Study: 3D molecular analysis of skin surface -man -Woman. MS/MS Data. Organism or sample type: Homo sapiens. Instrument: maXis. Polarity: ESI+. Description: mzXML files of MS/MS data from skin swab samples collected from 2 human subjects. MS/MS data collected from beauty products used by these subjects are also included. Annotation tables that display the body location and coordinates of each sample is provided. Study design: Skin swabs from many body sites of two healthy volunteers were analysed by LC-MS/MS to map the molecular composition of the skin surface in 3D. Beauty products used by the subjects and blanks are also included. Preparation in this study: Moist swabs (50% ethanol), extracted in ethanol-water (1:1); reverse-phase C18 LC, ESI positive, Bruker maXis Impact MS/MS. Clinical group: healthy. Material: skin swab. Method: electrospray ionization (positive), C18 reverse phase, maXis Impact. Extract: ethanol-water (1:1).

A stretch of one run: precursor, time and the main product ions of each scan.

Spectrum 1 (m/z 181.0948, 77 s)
97.9720	0.94
137.0496	0.85
141.9565	0.92
144.9872	0.55
158.9128	0.85
161.0473	1.00
165.0906	0.21
169.1115	0.47
176.0604	0.25
179.1022	0.83

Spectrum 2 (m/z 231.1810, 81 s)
117.0684	0.47
132.1046	0.43
139.0348	0.57
140.0645	0.43
143.9944	0.45
155.9688	0.52
166.9883	0.44
168.9723	0.44
179.9850	0.43
182.0118	0.55
185.1640	0.47
188.0812	0.64
190.9633	0.50
193.9700	0.57
198.1387	0.59
208.9699	1.00
211.0493	0.72
213.1129	0.51
229.0229	0.57
229.0878	0.77
229.1443	0.50
229.2250	0.54

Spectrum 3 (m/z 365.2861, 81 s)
141.9788	0.42
153.0522	0.60
160.1338	0.58
176.1476	1.00
232.2941	0.20
246.1284	0.66
250.0907	0.46
253.0421	0.31
258.0783	0.54
261.0827	0.48
273.1063	0.77
275.8231	0.62
304.2541	0.43
311.1978	0.77
345.2365	0.51
347.2992	0.65
360.0953	0.46

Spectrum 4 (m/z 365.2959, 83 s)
115.0360	1.00
139.9820	0.66
160.1330	0.98
232.1486	0.76
247.9049	0.74
247.9425	0.88
266.9158	0.50
278.9619	0.68
282.0717	0.68
284.9737	0.82
291.8412	0.42
300.2130	0.74
304.9660	0.50
319.2786	0.88

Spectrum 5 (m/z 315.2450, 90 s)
107.8434	0.60
123.1200	0.80
130.9984	0.75
155.0727	0.57
184.9528	1.00
193.9921	0.72
221.0292	0.62
223.1557	0.20
225.1132	0.57
262.1512	0.67
299.0623	0.67

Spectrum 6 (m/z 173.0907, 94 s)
108.9437	0.32
109.1058	0.57
115.0339	0.49
139.1193	0.06
140.1117	0.50
155.1060	0.40
157.0393	1.00
157.9935	0.32

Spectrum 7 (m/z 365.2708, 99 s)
106.0406	0.48
160.1291	0.44
219.0955	0.39
229.2617	0.08
233.0742	0.40
303.1338	0.40
304.1360	0.34
305.0216	0.29
305.1642	0.31
312.1147	0.34
365.2663	1.00

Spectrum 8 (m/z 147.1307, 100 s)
97.0680	0.06
103.0555	0.45
112.0396	0.47
120.1077	0.43
128.0193	0.32
128.9848	0.29
129.1137	0.56
130.9633	0.26
130.9975	0.40
138.1187	1.00
140.1799	0.23
142.1234	0.38

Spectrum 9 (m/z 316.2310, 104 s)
132.0792	0.83
176.0972	1.00
182.0599	1.00
219.8942	0.83
226.9950	0.85
274.8848	0.37

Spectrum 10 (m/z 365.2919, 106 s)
106.0324	0.50
129.8702	1.00
205.0956	0.77
232.1503	0.47
234.0780	0.12
251.0831	0.70
291.0803	0.61
302.9953	0.61
304.9974	0.58
305.2616	0.61
306.0132	0.48
306.2882	0.81
307.2224	0.63
321.1805	0.69
333.1416	0.75
348.0859	0.73

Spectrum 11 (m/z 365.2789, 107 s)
130.9975	0.75
153.0349	0.67
160.1364	0.81
166.9985	0.49
181.0867	0.70
186.0994	0.77
210.9857	0.65
230.9916	0.96
250.0812	0.65
257.2125	0.25
278.8057	1.00
304.9418	0.70
305.0252	0.35
305.1225	0.70
305.2790	0.88
307.2711	0.89
321.1162	0.37
322.3799	0.75
346.1763	0.61
360.8321	0.93

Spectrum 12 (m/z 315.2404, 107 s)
99.9518	0.65
148.9754	0.95
165.1699	0.82
178.0624	1.00
216.1158	0.65
221.0352	0.56
239.2489	0.49
254.9170	0.55
256.9764	0.76
263.0963	0.91
272.0942	0.67
282.1721	0.91
313.0612	0.31
313.1035	0.47

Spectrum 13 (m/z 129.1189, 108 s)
83.5584	0.65
119.4903	1.00
127.0349	0.79

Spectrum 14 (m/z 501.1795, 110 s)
137.0612	0.64
239.0181	0.54
288.8063	0.44
306.8212	0.56
338.1072	0.77
349.0220	0.69
373.2420	0.44
381.1888	0.51
386.0925	0.69
425.0663	0.26
443.2864	0.41
458.9935	0.66
466.1028	0.59
485.2827	0.44
494.2365	1.00

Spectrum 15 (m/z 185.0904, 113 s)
97.9661	0.42
112.0164	0.48
122.1172	0.09
125.0575	0.17
128.9363	0.35
128.9871	0.37
134.0467	0.44
137.0891	0.11
141.9559	1.00
144.9967	0.48
145.1117	0.07
157.0491	0.38
157.9958	0.35
165.0870	0.75
166.0969	0.23
167.0756	0.36
167.1039	0.32
170.0028	0.30
170.0885	0.31
182.0090	0.16
183.0588	0.27
183.0963	0.33

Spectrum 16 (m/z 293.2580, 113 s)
120.0807	0.41
123.0440	0.15
126.9003	0.12
127.1089	0.12
137.9386	0.13
139.0338	0.22
140.0408	0.14
140.1021	0.12
142.1138	0.12
157.9933	0.14
160.1337	1.00
161.1346	0.32
166.0838	0.22
176.1078	0.14
183.0764	0.12
205.1068	0.15
207.0577	0.15
246.9469	0.18
257.0751	0.13
265.2665	0.14
291.0815	0.20
291.1445	0.22

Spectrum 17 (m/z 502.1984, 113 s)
213.0546	0.67
223.0813	0.33
233.9408	0.96
237.8134	0.55
283.0685	0.22
297.1449	0.95
348.1822	0.75
396.1600	0.35
444.1582	0.78
445.1066	0.58
445.1402	0.60
463.8325	0.47
494.7984	0.20
499.2129	0.38
499.2663	1.00
499.3330	0.40

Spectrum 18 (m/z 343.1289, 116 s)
132.1045	0.88
177.0573	0.28
181.0410	0.71
201.0006	0.71
213.0575	0.45
214.8828	0.62
221.0321	0.66
270.0396	0.53
285.2962	0.57
301.0824	1.00
326.0168	0.62
340.9675	0.36

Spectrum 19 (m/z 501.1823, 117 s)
210.7803	0.61
212.0854	0.67
216.0542	0.68
237.1111	0.79
238.8857	0.70
265.9120	0.74
281.1665	0.70
285.0172	0.75
288.1234	0.68
304.1324	0.74
323.2235	0.81
327.9060	0.75
338.1254	0.61
341.6917	0.68
365.1315	0.56
383.9680	0.61
407.1280	0.63
411.0042	1.00
420.9199	0.65
464.3084	0.61
489.7294	0.79
490.2272	0.63

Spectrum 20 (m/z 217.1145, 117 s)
77.9613	0.27
90.0261	0.12
91.9606	0.22
97.0601	0.26
97.0973	0.19
115.0316	0.28
121.0376	0.32
128.9803	0.28
137.0915	0.37
143.0454	0.09
144.0815	1.00
145.0793	0.30
146.0602	0.34
149.0020	0.24
170.9955	0.28
174.9872	0.36
183.1051	0.34
199.9833	0.26
215.0695	0.37

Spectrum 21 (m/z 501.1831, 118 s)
187.0807	0.68
229.0899	0.77
229.1170	0.74
258.0877	0.95
266.9906	0.75
282.9882	0.96
288.0728	0.77
304.1290	0.88
313.7657	0.68
346.9838	0.91
348.1748	0.70
372.0663	0.75
397.1352	0.74
410.0486	0.67
426.0475	0.84
439.1228	0.68
444.0199	0.96
457.0428	0.70
483.2419	0.79
485.1293	0.77
497.7512	0.74
499.2575	1.00

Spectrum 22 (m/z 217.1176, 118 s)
100.9911	0.62
122.0909	0.65
144.0803	0.78
155.0653	0.65
163.0512	1.00
170.9747	0.78
181.0893	0.31
183.1004	0.74
183.1250	0.53
192.9983	0.50
200.0340	0.67

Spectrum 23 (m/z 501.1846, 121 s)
127.0393	0.64
129.0390	1.00
198.9769	0.48
254.8621	0.56
255.1545	0.55
285.1045	0.44
289.0090	0.61
303.1162	0.53
332.1249	0.47
332.3571	0.69
336.1885	0.50
379.2094	0.61
393.9685	0.55
395.0120	0.50
414.2664	0.50
455.0492	0.45
458.0812	0.75
458.9804	0.62
462.1409	0.61
479.1379	0.59
483.2021	0.64
498.2616	0.64

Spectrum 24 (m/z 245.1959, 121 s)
183.1006	0.53
187.0942	0.70
195.0384	0.57
200.0845	0.60
202.0910	0.75
207.1096	0.63
207.1468	0.70
216.0512	0.58
225.1488	0.70
228.1239	0.72
229.1018	0.62
239.9295	1.00

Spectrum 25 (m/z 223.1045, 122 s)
130.9996	0.65
132.9681	1.00
141.9311	0.76
141.9622	0.65
151.0910	0.72
164.0410	0.85
171.0552	0.65
171.1216	0.54
174.9160	0.76
182.9793	0.91
183.9875	0.70
197.0613	0.74
207.0579	0.89

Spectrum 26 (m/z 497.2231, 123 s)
125.0596	0.26
125.9581	0.28
166.0660	0.28
170.0598	0.30
173.1491	0.29
185.0809	1.00
186.0801	0.28
198.0851	0.33
209.0828	0.61
227.0879	0.22
228.0787	0.27
236.0976	0.28
265.1367	0.22
267.1138	0.39
281.0932	0.28
291.1816	0.34
299.1204	0.36
300.1056	0.29
312.9375	0.28
317.1215	0.26
466.0420	0.46
494.9041	0.47

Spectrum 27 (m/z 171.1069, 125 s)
123.0559	0.55
126.0297	1.00
128.9984	0.39
141.0506	0.53
151.0691	0.14
151.9633	0.40
153.0865	0.45
154.9810	0.33
155.1073	0.34
169.0544	0.48

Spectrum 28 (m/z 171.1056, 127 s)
108.0171	1.00
110.0118	0.44
111.0077	0.37
112.0269	0.78
115.0359	0.44
125.0597	0.12
130.0107	0.13
136.0356	0.50
140.0573	0.51
141.0506	0.53
144.0946	0.38
169.0484	0.65
169.0753	0.46

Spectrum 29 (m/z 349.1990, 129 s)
110.0787	0.25
112.8649	0.19
125.0594	0.33
126.0678	0.23
130.0426	0.23
139.0415	0.23
168.0598	0.22
173.1206	0.23
184.9799	0.19
185.0786	1.00
186.0838	0.34
187.0918	0.20
195.0748	0.19
225.1461	0.21
236.8693	0.25
253.0547	0.19
261.0569	0.24
268.1203	0.19
282.8244	0.23
289.1380	0.19
312.1617	0.20
330.2167	0.25

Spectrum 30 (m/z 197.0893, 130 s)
123.0119	0.78
123.0406	0.59
130.9976	1.00
138.1211	0.75
151.0350	0.55
154.0394	0.98
154.9662	0.78
157.0742	0.73
166.0843	0.45
179.1023	0.88
180.0998	0.24
181.0867	0.88
195.0581	0.73
195.0803	0.86
195.1192	0.90
195.1415	0.61

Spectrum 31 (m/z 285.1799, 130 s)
95.0493	0.80
105.0694	0.89
107.0452	0.54
110.0683	0.51
113.0595	0.64
118.0892	1.00
127.0687	0.56
128.9782	0.74
144.0828	0.57
154.0040	0.54
166.0689	0.56
184.0500	0.67
192.1423	0.67
193.0509	0.56
195.0914	0.57
223.0934	0.53
227.1243	0.56
237.0654	0.66
251.1209	0.79
253.0801	0.60
279.9667	0.83
283.1489	0.96

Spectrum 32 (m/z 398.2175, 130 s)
112.0903	0.58
137.0543	0.67
151.0717	0.65
167.0757	0.73
169.1322	0.76
170.0834	0.84
192.1009	0.76
198.0995	0.62
209.0764	0.49
228.9636	0.73
229.2407	0.84
232.8101	0.53
245.1615	0.64
258.2701	0.49
259.9777	0.24
272.7151	0.76
285.1452	0.82
319.1721	0.47
338.1111	0.51
351.0999	1.00
353.0006	0.60
396.1881	0.80

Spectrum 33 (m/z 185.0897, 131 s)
98.9733	0.49
111.0832	0.40
112.0312	0.43
113.0615	0.53
123.0405	1.00
123.1112	0.49
125.0569	0.64
137.0939	0.43
140.0739	0.47
141.0602	0.51
141.9558	0.79
143.9514	0.47
146.9974	0.43
153.0563	0.94
154.0583	0.47
155.0529	0.54
157.9909	0.40
160.1293	0.48
165.0880	0.86
166.0585	0.51
183.0765	0.42
183.1033	0.49

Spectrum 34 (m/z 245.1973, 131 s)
107.0472	0.47
114.0498	0.62
121.0092	0.52
126.9116	0.10
138.9479	0.44
146.9926	0.44
169.1166	0.28
171.0034	0.23
178.9824	0.43
182.0789	0.48
199.1862	0.50
212.0131	0.09
216.1713	0.11
226.1749	0.36
227.1872	0.08
243.1231	1.00
243.1805	0.42
243.2239	0.42

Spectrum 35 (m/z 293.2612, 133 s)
91.0583	0.13
110.0788	0.15
142.1283	0.13
150.8761	0.12
151.9855	0.12
153.0374	0.14
158.1161	0.14
160.1306	1.00
161.0651	0.15
161.1338	0.15
161.1586	0.14
162.0567	0.16
179.0890	0.12
195.0664	0.15
207.9815	0.11
217.0677	0.10
235.0565	0.11
235.9483	0.12
237.0317	0.18
276.0810	0.15

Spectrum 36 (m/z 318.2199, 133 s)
102.0919	0.28
102.1303	0.28
120.0218	0.33
133.9340	0.32
180.0464	0.30
182.0632	0.31
182.7778	0.29
192.0816	0.28
193.0316	0.32
197.0821	0.35
209.0788	0.84
223.0399	0.31
227.0074	0.35
264.8488	0.34
274.0675	0.33
281.0982	0.43
283.0755	0.32
288.1676	0.33
289.0872	0.28
299.1211	0.28
307.1910	0.35
316.2130	1.00

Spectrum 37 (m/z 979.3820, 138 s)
103.0555	0.19
186.0804	0.20
200.9978	0.18
219.0395	0.15
257.0082	0.15
284.0539	0.15
315.0538	0.14
344.9294	0.14
347.1321	0.15
354.3103	0.15
369.1317	0.14
441.1517	0.14
461.1577	0.17
497.1742	0.14
497.2274	0.16
498.1731	0.16
501.1561	1.00
502.1707	0.25
503.1605	0.33
778.9555	0.18
853.3652	0.17
860.1166	0.24

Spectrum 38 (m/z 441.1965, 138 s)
164.0897	0.59
190.9605	0.65
201.0853	0.76
225.1102	0.72
235.0166	0.72
241.0963	0.78
263.0865	0.59
267.9475	0.65
283.0284	0.63
285.1080	0.65
309.2102	0.70
345.1291	0.80
356.1445	0.96
364.1511	0.80
371.1341	0.74
380.2335	0.63
381.7096	1.00
384.2099	0.80
385.2248	0.69
401.1549	0.94
423.2178	0.65
439.1891	0.69

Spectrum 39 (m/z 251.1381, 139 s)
127.1067	0.51
139.0370	0.86
146.0650	0.14
151.0496	1.00
153.1234	0.26
169.1191	0.52
170.0184	0.54
180.9955	0.58
189.0539	0.65
191.0649	0.72
203.0995	0.68
207.0695	0.80
211.1648	0.67
217.1261	0.38
219.0865	0.48
222.0006	0.83
232.0727	0.64
241.1147	0.80
249.1095	0.17

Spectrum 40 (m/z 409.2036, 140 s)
121.0880	0.83
136.0774	0.83
195.1413	0.58
211.0925	0.71
216.8417	0.51
240.0744	0.71
251.0923	0.75
251.1238	0.42
258.1259	0.73
261.1435	0.54
268.0842	0.58
312.0898	0.73
323.2270	0.61
328.1654	0.63
344.7445	0.47
349.0330	0.78
363.9307	0.49
368.2296	0.59
391.1021	0.76
393.2342	0.58
404.1818	0.51
407.3488	1.00

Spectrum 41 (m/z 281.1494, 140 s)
85.9770	0.71
123.0802	0.69
130.0425	0.58
131.0544	0.49
132.9705	0.49
162.1122	0.78
189.0566	0.49
201.1444	0.66
207.0667	0.52
207.0953	0.52
210.1076	0.69
214.0433	0.60
221.0804	0.66
223.0456	0.57
248.2370	0.55
250.1849	0.54
259.0636	0.69
265.1563	0.69
265.2568	0.55
274.1693	0.62
279.0902	1.00
279.1399	0.86

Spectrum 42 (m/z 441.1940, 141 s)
147.0769	0.72
181.0516	0.60
184.0767	0.72
190.0401	0.93
192.1475	0.54
200.1520	0.54
225.1129	0.67
252.1212	0.65
289.0664	0.60
291.0356	0.91
296.0102	0.91
345.1804	0.81
393.2497	0.77
399.1003	0.65
400.2343	0.84
401.1983	1.00
407.2120	0.75
423.1723	0.44
429.0840	0.54
439.1266	0.61
439.2433	0.72
439.4435	0.39

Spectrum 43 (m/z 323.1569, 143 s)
113.0741	0.70
136.0703	0.52
142.1233	0.77
145.0181	0.61
151.0740	0.58
188.1519	0.69
201.0851	0.59
257.1420	0.58
261.0662	0.91
263.0927	0.64
263.1284	0.61
264.0814	0.67
265.1141	0.73
276.1367	0.77
279.1111	0.69
281.0896	0.58
282.0647	1.00
285.1985	0.61
303.0018	0.53
321.1295	0.62
321.1614	0.73
321.2353	0.67

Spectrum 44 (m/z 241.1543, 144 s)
96.0159	0.52
97.0640	0.39
117.0856	0.41
125.0954	0.31
132.0967	0.53
133.0830	0.49
138.0649	0.36
139.0347	0.44
139.1075	0.31
149.0069	0.49
188.9828	0.37
197.1258	1.00
205.1953	0.39
207.1428	0.45
221.0410	0.54
221.1860	0.41
222.1875	0.41
223.0902	0.44
226.1026	0.44
232.1029	0.47
239.1272	0.39
239.2365	0.33

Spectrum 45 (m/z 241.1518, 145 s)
109.0601	0.67
128.9714	0.85
132.0984	1.00
148.9900	0.46
155.0530	0.69
171.0582	0.56
179.1050	0.69
187.1435	0.60
193.0952	0.53
194.1198	0.74
195.1165	0.54
197.1295	0.61
205.1270	0.68
207.1385	0.35
207.1615	0.71
221.0297	0.61
221.0619	0.21
221.2158	0.31
225.1462	0.15
239.0828	0.57
239.1261	0.67

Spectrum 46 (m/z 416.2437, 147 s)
132.1023	0.37
185.9991	0.37
227.1363	0.36
229.0777	0.44
232.0788	0.44
295.1553	0.35
308.0951	0.36
324.1440	0.35
333.0255	0.48
349.1598	0.35
356.0283	0.44
357.0015	0.42
371.2302	0.37
375.0707	0.51
382.1999	0.40
388.2308	0.53
399.1885	0.41
402.2561	0.48
403.4664	0.48
408.6960	1.00
414.2021	0.40
414.7086	0.57

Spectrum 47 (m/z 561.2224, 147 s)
110.0808	0.53
131.0500	0.43
155.0505	0.69
184.0743	0.50
188.0867	0.58
208.0676	0.47
220.0983	0.46
223.0874	0.49
239.0397	0.52
254.0276	0.46
283.1157	0.42
286.1711	0.43
297.1074	0.40
299.1520	0.42
387.1727	0.43
477.1846	0.62
521.0848	0.50
544.3581	0.48
555.5121	0.72
555.5918	0.70
558.7910	0.48
559.3132	1.00

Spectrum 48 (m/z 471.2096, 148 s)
94.0680	0.68
120.0806	0.71
132.0931	0.61
159.0658	0.59
173.0734	0.68
183.1008	0.61
201.1163	0.59
209.0734	0.62
243.0936	0.75
246.0815	0.65
283.1497	1.00
284.1479	0.68
285.0879	0.75
286.1777	0.74
319.0688	0.74
355.2437	0.57
372.4350	0.58
398.1155	0.58
409.1384	0.72
461.1065	0.64
469.1621	1.00
469.2317	0.61

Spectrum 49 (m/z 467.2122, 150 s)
107.0452	0.41
109.8513	0.33
116.0693	0.36
136.0914	0.41
167.0648	0.49
185.0909	0.41
213.0751	0.43
213.1124	0.62
225.0685	0.37
241.0902	0.36
283.1485	1.00
287.1482	0.57
288.1473	0.50
361.1422	0.51
365.0938	0.33
371.6521	0.43
379.1169	0.39
382.2388	0.43
383.0174	0.47
450.2990	0.36
452.2141	0.37
453.1414	0.37

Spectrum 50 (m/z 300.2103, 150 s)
115.0339	0.42
145.0506	0.50
151.0668	0.56
157.0817	0.42
159.0885	0.47
181.0492	0.41
182.0574	0.44
193.1449	0.68
211.0898	0.48
241.1057	0.46
246.1409	0.48
253.0959	0.42
257.0211	0.49
257.2467	0.47
271.1333	0.58
272.1862	0.57
280.8865	0.44
281.1334	0.46
282.1888	0.56
285.1216	1.00
290.1507	0.51
298.1374	0.61

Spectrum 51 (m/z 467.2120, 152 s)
114.9912	0.77
120.0785	0.89
136.1193	0.66
160.1219	0.74
167.0681	0.71
183.0712	0.68
199.7950	0.82
207.0269	0.80
211.8739	0.91
242.0832	0.79
242.1173	0.75
247.1442	0.75
279.1716	0.69
330.0866	0.69
334.2542	0.66
338.6822	0.72
347.2362	0.72
388.2543	1.00
410.2223	0.75
458.9256	0.83
463.9059	0.94
465.2657	0.69

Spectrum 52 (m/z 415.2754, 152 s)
76.8810	0.31
125.0799	0.29
133.0845	1.00
143.1146	0.26
176.0922	0.29
179.1343	0.30
188.9501	0.27
195.0887	0.24
213.1855	0.32
221.1401	0.45
239.1351	0.24
257.0435	0.25
265.1566	0.29
283.1826	0.31
309.1965	0.26
339.1512	0.27
342.1337	0.29
349.0855	0.27
362.8841	0.27
364.1096	0.33
379.1712	0.27
410.2626	0.32

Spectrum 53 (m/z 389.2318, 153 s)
87.0340	0.34
110.0767	0.64
129.1116	0.38
135.0927	0.32
189.1269	0.35
199.1317	0.36
229.1474	0.33
232.1425	0.33
242.1545	0.36
256.2641	0.40
283.1425	0.41
298.0732	0.39
298.1306	0.34
345.0739	0.35
356.9339	0.36
371.2216	0.66
384.1964	0.43
384.4567	1.00
384.7093	0.84
384.9595	0.40
385.4517	0.38
387.1008	0.33

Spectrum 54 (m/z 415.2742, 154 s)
133.0841	0.52
171.0242	0.37
177.1103	1.00
193.0481	0.40
213.0430	0.35
213.1564	0.35
221.0943	0.34
221.1298	0.62
227.1392	0.46
247.0627	0.35
256.7180	0.43
259.9454	0.35
283.1691	0.34
356.1520	0.42
360.0801	0.38
363.0469	0.35
373.2074	0.54
392.2563	0.42
397.1670	0.34
397.2384	0.71
412.3580	0.43
412.4540	0.51

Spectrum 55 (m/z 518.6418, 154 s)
110.0724	0.74
132.1000	0.71
147.0481	0.71
195.1136	0.78
210.1251	0.78
219.1102	0.72
251.1303	1.00
267.0654	0.71
283.1610	0.76
298.1613	0.66
301.1447	0.69
356.1483	0.66
365.1621	0.72
378.2183	0.82
380.1559	0.72
457.8047	0.68
485.0987	0.74
495.9724	0.78
500.1295	0.66
506.8323	0.76
515.2645	0.68
516.5968	0.91

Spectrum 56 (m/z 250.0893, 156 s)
107.0471	0.83
107.0800	0.48
109.0599	0.29
113.1122	0.76
114.9548	0.95
128.9893	0.50
138.0905	0.90
141.0577	0.72
154.8645	0.95
160.1292	0.98
165.1262	0.76
166.0866	0.50
181.0704	0.79
184.0526	1.00
184.0740	0.71
191.1036	0.50
204.1331	0.28
207.1354	0.60
215.1336	0.55
232.0755	0.59
233.1348	0.69
235.1568	0.81

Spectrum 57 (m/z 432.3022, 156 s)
133.0851	0.30
177.1110	0.10
187.8491	0.02
221.1400	0.03
265.1635	0.03
309.1929	0.05
327.2023	0.03
353.2238	0.05
368.7150	0.02
371.2181	0.04
415.2536	1.00
416.2547	0.20
417.2589	0.05

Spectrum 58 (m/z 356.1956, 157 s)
103.0535	0.98
112.0839	0.94
113.0700	0.94
141.0909	0.71
145.1070	0.78
162.0616	0.73
169.0985	0.76
183.0899	1.00
185.0664	0.86
187.0753	0.65
194.8940	0.96
224.9191	0.49
229.1200	0.98
246.1439	0.90
249.0531	0.69
250.0811	0.80
261.1468	0.67
323.1270	0.63
338.3560	0.69
341.1991	0.59
354.2016	0.92
354.3140	0.90

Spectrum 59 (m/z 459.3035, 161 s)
89.0544	0.52
134.0905	0.58
176.9884	0.64
177.1113	1.00
221.1391	0.54
238.1327	0.57
247.0752	0.59
247.1181	0.67
263.0703	0.57
265.1305	0.55
265.1661	0.87
277.1234	0.75
291.0122	0.61
327.0777	0.75
327.1929	0.72
330.1695	0.67
353.2061	0.70
356.1182	0.57
367.0698	0.74
371.2184	0.67
442.1348	0.54
448.2191	0.75

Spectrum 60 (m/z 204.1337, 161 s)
104.9103	0.25
114.0647	0.22
117.9788	0.28
120.0675	0.31
128.0463	0.27
132.0979	0.23
143.1050	0.28
158.0108	0.32
158.1169	1.00
158.1585	0.39
159.0031	0.18
160.9084	0.11
167.1091	0.44
173.0550	0.28
180.9045	0.24
186.1156	0.33
187.0971	0.25
188.0674	0.23
197.0671	0.04
202.1761	0.06

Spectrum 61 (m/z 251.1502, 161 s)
108.0481	0.12
109.0579	0.12
116.0606	0.11
116.9758	0.11
123.0449	0.10
128.0576	0.19
129.0685	0.19
129.0911	0.12
143.0098	0.12
143.0454	0.22
157.0542	0.10
171.0430	0.14
191.0705	0.11
191.1097	0.12
203.0684	0.10
204.0735	0.10
205.0769	0.12
215.1046	0.15
216.9386	0.12
217.0881	0.10
248.9745	0.11
249.1102	1.00

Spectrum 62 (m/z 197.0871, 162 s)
92.0618	0.29
133.0877	0.93
149.0920	0.95
153.0423	0.93
161.0423	0.78
163.0717	0.62
165.0753	1.00
177.0839	0.62
181.9125	0.44
195.1009	0.87
195.1665	0.56

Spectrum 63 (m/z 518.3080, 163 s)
105.0735	0.86
114.0966	0.73
187.0700	0.69
199.0699	0.66
211.0927	0.81
225.1312	0.78
235.1053	0.66
250.1191	0.81
267.1572	0.66
281.1401	0.73
291.0022	0.69
370.1344	0.77
401.1432	0.81
419.0686	0.87
424.7466	0.78
430.2480	0.67
449.0288	0.77
460.2695	1.00
490.7522	0.89
493.7723	0.91
515.9911	0.86
516.3000	0.73
